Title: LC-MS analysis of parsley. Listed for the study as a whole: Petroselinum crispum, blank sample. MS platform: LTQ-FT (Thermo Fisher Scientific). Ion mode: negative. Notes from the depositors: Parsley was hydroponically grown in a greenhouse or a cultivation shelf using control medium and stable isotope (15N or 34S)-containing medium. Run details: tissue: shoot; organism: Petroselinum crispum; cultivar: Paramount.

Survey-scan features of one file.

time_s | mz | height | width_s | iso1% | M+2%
584 | 386.9390 | 4.4e5 | 51 | 42 | 41
584 | 500.9191 | 3.3e5 | 45 | - | -
584 | 502.9183 | 2.6e5 | 41 | 38 | 20
584 | 501.9205 | 2.1e5 | 45 | - | -
589 | 272.9588 | 6.7e5 | 51 | 27 | 27
593 | 516.8970 | 4.5e5 | 46 | 50 | 49
597 | 402.9166 | 4.6e5 | 46 | 30 | 26
597 | 532.8745 | 2.7e5 | 42 | 39 | 37
597 | 288.9364 | 2.7e5 | 53 | 17 | 17
644 | 380.8431 | 3.6e5 | 16 | - | -
644 | 296.8820 | 3.2e5 | 16 | - | -
644 | 464.8043 | 3.2e5 | 16 | - | -
644 | 718.6862 | 1.9e5 | 16 | - | -
654 | 264.8825 | 2.0e5 | 19 | - | -
661 | 554.7216 | 2.3e5 | 14 | - | -
661 | 638.6825 | 1.9e5 | 14 | - | -
668 | 632.7264 | 4.5e5 | 17 | - | -
668 | 548.7654 | 4.4e5 | 17 | - | -
668 | 716.6881 | 4.1e5 | 14 | - | -
668 | 800.6534 | 2.7e5 | 14 | - | -
668 | 634.7240 | 2.4e5 | 17 | - | -
668 | 718.6843 | 2.1e5 | 14 | - | -
668 | 550.7643 | 1.9e5 | 13 | - | -
678 | 348.8532 | 2.3e5 | 16 | - | -
678 | 432.8143 | 2.1e5 | 16 | - | -
681 | 806.6099 | 1.8e5 | 37 | - | -
681 | 722.6478 | 1.7e5 | 41 | - | -
694 | 632.7264 | 8.6e5 | 17 | - | -
694 | 548.7653 | 8.2e5 | 20 | 7 | 45
694 | 464.8043 | 8.1e5 | 17 | - | -
694 | 380.8430 | 7.3e5 | 20 | - | -
694 | 296.8819 | 7.3e5 | 20 | - | -
694 | 716.6872 | 7.0e5 | 17 | 16 | 54
694 | 800.6492 | 5.5e5 | 17 | - | -
694 | 634.7249 | 4.4e5 | 17 | - | -
694 | 212.9208 | 3.9e5 | 20 | - | -
694 | 886.6069 | 3.7e5 | 17 | - | -
694 | 802.6459 | 3.5e5 | 17 | - | -
694 | 466.8025 | 3.1e5 | 17 | - | -
694 | 968.5708 | 3.1e5 | 13 | - | -
